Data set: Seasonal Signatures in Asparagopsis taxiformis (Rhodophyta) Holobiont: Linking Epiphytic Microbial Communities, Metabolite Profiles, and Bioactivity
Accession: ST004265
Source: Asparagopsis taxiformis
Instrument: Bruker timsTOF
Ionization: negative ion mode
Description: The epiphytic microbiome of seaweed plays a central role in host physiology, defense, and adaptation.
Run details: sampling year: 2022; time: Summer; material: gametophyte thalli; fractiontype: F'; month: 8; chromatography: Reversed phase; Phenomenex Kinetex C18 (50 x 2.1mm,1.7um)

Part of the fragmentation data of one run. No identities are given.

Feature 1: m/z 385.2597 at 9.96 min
strong (>30%): 255.2337

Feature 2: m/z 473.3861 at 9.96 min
strong (>30%): 473.3848
medium (5-30%): 219.0811

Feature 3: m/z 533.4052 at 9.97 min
strong (>30%): 473.3863 474.3873
medium (5-30%): 126.9052 475.3876

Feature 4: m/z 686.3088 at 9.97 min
strong (>30%): 255.2325 312.2910 476.2767 641.5737
medium (5-30%): 126.9052 256.2346 313.2944 324.2552 456.2701 496.2834

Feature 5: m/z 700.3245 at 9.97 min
strong (>30%): 312.2916
medium (5-30%): 255.2335 313.2941 456.2690 476.2754 496.2838 497.2865 516.2889 540.2720 641.5736

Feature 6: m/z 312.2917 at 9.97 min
strong (>30%): 126.9056

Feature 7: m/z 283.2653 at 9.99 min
strong (>30%): 283.2648
weak (<5%): 265.2534

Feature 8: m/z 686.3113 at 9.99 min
strong (>30%): 126.9051 255.2311 312.2918 641.5734
medium (5-30%): 305.0005 313.2953 476.2752 477.2834 496.2863 516.2861

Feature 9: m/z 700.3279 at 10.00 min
strong (>30%): 312.2909
medium (5-30%): 126.9055 305.0045 313.2923 476.2772 496.2823 516.2913 517.2889 641.5735 642.5815

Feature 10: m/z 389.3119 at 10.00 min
strong (>30%): 329.2882

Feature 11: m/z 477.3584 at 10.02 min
strong (>30%): 126.9038

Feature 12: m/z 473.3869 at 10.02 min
strong (>30%): 473.3857
medium (5-30%): 145.0007 387.2766 457.3500

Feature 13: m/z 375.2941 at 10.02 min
strong (>30%): 299.0403

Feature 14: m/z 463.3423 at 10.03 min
strong (>30%): 126.9054 199.1337 405.2888

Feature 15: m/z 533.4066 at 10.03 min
strong (>30%): 473.3858 474.3893
medium (5-30%): 126.9056 475.3830
weak (<5%): 296.0073

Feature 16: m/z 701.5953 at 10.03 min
strong (>30%): 312.2919 313.2942 641.5740
medium (5-30%): 456.2709 476.2752 496.2844 497.2858 516.2879 642.5752 643.5798

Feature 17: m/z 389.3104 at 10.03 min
strong (>30%): 329.2898

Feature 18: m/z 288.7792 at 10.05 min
strong (>30%): 126.9061

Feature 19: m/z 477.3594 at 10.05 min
strong (>30%): 239.0370 376.3652 432.9338

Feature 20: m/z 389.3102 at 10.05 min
strong (>30%): 329.2881

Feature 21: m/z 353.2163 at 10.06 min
strong (>30%): 108.0213 155.9897 156.9984 353.2189
medium (5-30%): 306.1914

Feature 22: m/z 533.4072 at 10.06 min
strong (>30%): 473.3858 474.3885
medium (5-30%): 126.9060 475.3859
weak (<5%): 387.2762 459.6782 475.3672

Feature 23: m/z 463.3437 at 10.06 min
strong (>30%): 405.2811

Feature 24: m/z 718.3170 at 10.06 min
strong (>30%): 126.9042 312.2909
medium (5-30%): 199.1107 288.7780 313.2973 328.2836 578.3651

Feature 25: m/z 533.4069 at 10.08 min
strong (>30%): 473.3844 474.3867
medium (5-30%): 126.9047 475.3883

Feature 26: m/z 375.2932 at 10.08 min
strong (>30%): 127.0398

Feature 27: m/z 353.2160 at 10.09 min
strong (>30%): 155.9897 156.9934 353.2162

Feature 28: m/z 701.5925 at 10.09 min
strong (>30%): 312.2910 313.2949 641.5735 642.5757
medium (5-30%): 126.9057 305.0042 476.2753 496.2821 516.2889 643.5759

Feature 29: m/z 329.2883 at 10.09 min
strong (>30%): 329.2881
medium (5-30%): 283.2607 311.2808 312.2795 313.2578

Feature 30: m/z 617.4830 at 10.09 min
strong (>30%): 126.9050 363.1862 531.3732 532.3748 601.4496 617.4833
medium (5-30%): 221.1502 364.1861 602.4411 603.4560

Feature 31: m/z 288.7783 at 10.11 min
strong (>30%): 126.9048

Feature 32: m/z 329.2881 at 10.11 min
strong (>30%): 329.2877
medium (5-30%): 283.2663 311.2740 313.2575

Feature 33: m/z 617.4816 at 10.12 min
strong (>30%): 126.9047 363.1852 531.3757 601.4520
medium (5-30%): 284.2699 364.1902 532.3815 602.4517

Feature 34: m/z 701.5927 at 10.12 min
strong (>30%): 312.2910 641.5744 642.5742
medium (5-30%): 126.9054 216.9902 313.2930 476.2741 496.2869 516.2896 643.5720

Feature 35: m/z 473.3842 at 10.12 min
strong (>30%): 473.3854
medium (5-30%): 425.3465

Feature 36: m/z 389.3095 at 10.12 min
strong (>30%): 329.2851

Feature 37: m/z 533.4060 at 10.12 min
strong (>30%): 473.3853 474.3866
medium (5-30%): 126.9043
weak (<5%): 219.0895 475.3883

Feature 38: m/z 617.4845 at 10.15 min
strong (>30%): 363.1849 531.3707 601.4491 617.4839
medium (5-30%): 126.9038 364.1805 365.1812 532.3757 533.3707 602.4519

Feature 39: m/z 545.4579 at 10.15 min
strong (>30%): 221.1542 233.1558 275.1666 488.3862 489.3868 545.4625
medium (5-30%): 126.9057 222.1558 275.1584

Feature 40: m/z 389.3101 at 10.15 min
strong (>30%): 329.2888

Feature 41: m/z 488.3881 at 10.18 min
strong (>30%): 488.3874

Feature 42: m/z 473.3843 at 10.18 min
strong (>30%): 473.3839
medium (5-30%): 387.2736

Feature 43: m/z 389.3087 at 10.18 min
strong (>30%): 329.2876

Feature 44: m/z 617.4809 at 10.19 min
strong (>30%): 126.9049 363.1843 531.3748 601.4504 602.4587
medium (5-30%): 364.1794 532.3789 617.4820

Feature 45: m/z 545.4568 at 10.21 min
strong (>30%): 126.9055 222.1618 233.1550 488.3871 489.3831 545.4617
medium (5-30%): 221.1438 221.1561 234.1558 501.4161

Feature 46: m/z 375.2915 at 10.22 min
strong (>30%): 126.9059

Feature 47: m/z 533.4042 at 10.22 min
strong (>30%): 473.3859 474.3887
medium (5-30%): 126.9037 475.3873
weak (<5%): 459.3436

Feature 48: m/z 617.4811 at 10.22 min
strong (>30%): 126.9055 363.1864 531.3708 532.3727 601.4492 602.4612 617.4858
medium (5-30%): 364.1860

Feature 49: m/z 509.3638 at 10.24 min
strong (>30%): 126.9051 138.0573
medium (5-30%): 164.0363 381.0612

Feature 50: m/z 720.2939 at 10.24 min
strong (>30%): 126.9056 284.2946 285.2998 312.2927 313.2967 328.2860
medium (5-30%): 270.2414

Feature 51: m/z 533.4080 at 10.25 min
strong (>30%): 473.3857 474.3880
medium (5-30%): 475.3862
weak (<5%): 126.9058 219.0912

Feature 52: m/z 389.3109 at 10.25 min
strong (>30%): 289.1627 329.2871

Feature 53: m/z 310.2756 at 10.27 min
strong (>30%): 309.2794 310.2771

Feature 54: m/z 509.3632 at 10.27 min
strong (>30%): 126.9053 138.0565
medium (5-30%): 123.0346 166.0463

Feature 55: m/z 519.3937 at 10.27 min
strong (>30%): 473.3856 474.3872
medium (5-30%): 440.3276 475.3838
weak (<5%): 207.0667 413.3334 442.3387

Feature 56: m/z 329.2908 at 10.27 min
strong (>30%): 329.2887
medium (5-30%): 311.2762 313.2580
weak (<5%): 283.2631 312.2794 314.2683

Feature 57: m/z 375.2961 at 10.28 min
strong (>30%): 329.2880

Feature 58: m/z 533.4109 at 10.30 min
strong (>30%): 473.3849 474.3870
medium (5-30%): 126.9046 475.3880
weak (<5%): 357.9040

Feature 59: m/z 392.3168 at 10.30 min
strong (>30%): 297.2800 392.3161
medium (5-30%): 126.9038

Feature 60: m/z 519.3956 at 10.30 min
strong (>30%): 473.3862 474.3893
medium (5-30%): 475.3784

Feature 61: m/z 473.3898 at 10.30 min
strong (>30%): 473.3856
medium (5-30%): 141.0911 219.0874 387.2762 457.3509

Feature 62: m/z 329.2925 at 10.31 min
strong (>30%): 329.2899
medium (5-30%): 283.2623 311.2785 313.2583
weak (<5%): 172.9603

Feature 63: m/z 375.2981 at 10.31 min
strong (>30%): 113.0414 126.9075

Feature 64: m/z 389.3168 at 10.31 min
strong (>30%): 329.2876 330.2915

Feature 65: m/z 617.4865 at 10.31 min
strong (>30%): 363.1858 531.3752 532.3754 601.4516 602.4526
medium (5-30%): 126.9054 364.1909 365.1824 533.3845 617.4841

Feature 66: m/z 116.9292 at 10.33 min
strong (>30%): 116.9290

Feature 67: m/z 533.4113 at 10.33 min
strong (>30%): 473.3853 474.3879
weak (<5%): 126.9060 126.9165 475.3845

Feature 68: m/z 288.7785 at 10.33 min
strong (>30%): 234.9160

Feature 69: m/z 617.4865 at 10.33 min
strong (>30%): 363.1855 531.3729 532.3727 601.4504
medium (5-30%): 126.9057 364.1876 365.1835 602.4564 603.4523 617.4827

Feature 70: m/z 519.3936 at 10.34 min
strong (>30%): 473.3855 474.3858
medium (5-30%): 441.3372 475.3880

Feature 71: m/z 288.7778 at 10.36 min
strong (>30%): 126.9051

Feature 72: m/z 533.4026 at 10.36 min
strong (>30%): 473.3853 474.3879
medium (5-30%): 475.3878
weak (<5%): 126.9038 219.0884

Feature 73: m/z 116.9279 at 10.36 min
strong (>30%): 116.9297

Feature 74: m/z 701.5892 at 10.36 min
strong (>30%): 641.5715 642.5783
medium (5-30%): 126.9042 312.2889 313.2967 456.2747 476.2743 643.5737
weak (<5%): 116.9282 516.2889

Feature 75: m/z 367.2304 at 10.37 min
strong (>30%): 108.0219 155.9881 156.9949 232.0487 306.1994 367.2319

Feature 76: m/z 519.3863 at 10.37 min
strong (>30%): 473.3860
medium (5-30%): 459.3277 460.3214 474.3869 475.3929
weak (<5%): 112.9849 441.3308

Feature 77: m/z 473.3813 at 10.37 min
strong (>30%): 473.3865
medium (5-30%): 219.0869 220.0888 457.3546

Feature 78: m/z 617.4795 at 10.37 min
strong (>30%): 363.1861 364.1843 531.3739 601.4498 602.4521
medium (5-30%): 126.9055 532.3795 601.4135 617.4839

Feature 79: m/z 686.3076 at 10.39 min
strong (>30%): 641.5714
medium (5-30%): 126.9059 312.2919 330.2850 642.5790

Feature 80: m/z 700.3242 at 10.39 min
strong (>30%): 312.2888 641.5717 642.5777
medium (5-30%): 126.9057 313.2917 456.2688 496.2841
weak (<5%): 476.2775 477.2864 642.6118

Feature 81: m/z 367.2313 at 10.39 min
strong (>30%): 108.0214 126.9062 155.9901 156.9969 306.1973 367.2288
medium (5-30%): 235.1201 305.1974

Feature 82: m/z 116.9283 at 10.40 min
strong (>30%): 116.9296

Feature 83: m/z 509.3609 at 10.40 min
strong (>30%): 465.4373

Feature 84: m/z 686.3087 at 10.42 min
strong (>30%): 312.2903 641.5743
medium (5-30%): 126.9045 266.7979 313.2926 476.2778 642.5805

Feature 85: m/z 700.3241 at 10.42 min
strong (>30%): 312.2905 641.5743
medium (5-30%): 126.9053 264.9921 284.9974 476.2748 496.2876 516.2916 642.5746
weak (<5%): 436.2620

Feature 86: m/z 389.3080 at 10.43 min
strong (>30%): 373.2745

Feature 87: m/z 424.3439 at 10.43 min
strong (>30%): 126.9071 336.3312

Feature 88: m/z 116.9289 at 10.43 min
strong (>30%): 116.9301

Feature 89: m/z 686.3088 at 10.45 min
strong (>30%): 126.9054 312.2917 641.5709
medium (5-30%): 299.2845 313.2953 477.2870 505.5618 540.2687 566.3752 642.5715

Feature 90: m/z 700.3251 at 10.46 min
strong (>30%): 312.2920 641.5748
medium (5-30%): 313.2941 456.2710 476.2750 516.2886 642.5765
weak (<5%): 126.9053 314.2994 496.2869

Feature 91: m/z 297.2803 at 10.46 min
strong (>30%): 221.0670 297.2831
medium (5-30%): 126.9044 239.0750

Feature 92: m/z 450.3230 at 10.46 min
strong (>30%): 363.1858 364.1880 433.2636
medium (5-30%): 253.8493 365.1825 405.2921 422.3237 423.3324 434.2616 435.2623

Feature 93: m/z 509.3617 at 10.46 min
strong (>30%): 126.9042

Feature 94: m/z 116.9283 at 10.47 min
strong (>30%): 100.9259 116.9285

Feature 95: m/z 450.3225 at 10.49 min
strong (>30%): 363.1833 364.1852 433.2638
medium (5-30%): 290.1674 365.1847 365.1916 387.2701 423.3242 434.2648 435.2638

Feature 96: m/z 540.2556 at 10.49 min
strong (>30%): 126.9053
medium (5-30%): 119.3287 389.2523

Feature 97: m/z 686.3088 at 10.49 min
strong (>30%): 126.9028 312.2906 641.5724
medium (5-30%): 255.2319 313.2953 391.0241 497.2807 642.5745

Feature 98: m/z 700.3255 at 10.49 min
strong (>30%): 312.2913 641.5737
medium (5-30%): 126.9049 313.2900 456.2622 476.2750 496.2852 516.2865 642.5707
weak (<5%): 305.0051

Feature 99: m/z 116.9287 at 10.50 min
strong (>30%): 100.9266 116.9288

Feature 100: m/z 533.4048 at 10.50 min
strong (>30%): 473.3852 474.3862
medium (5-30%): 126.9054 475.3836
weak (<5%): 387.2745 457.3538
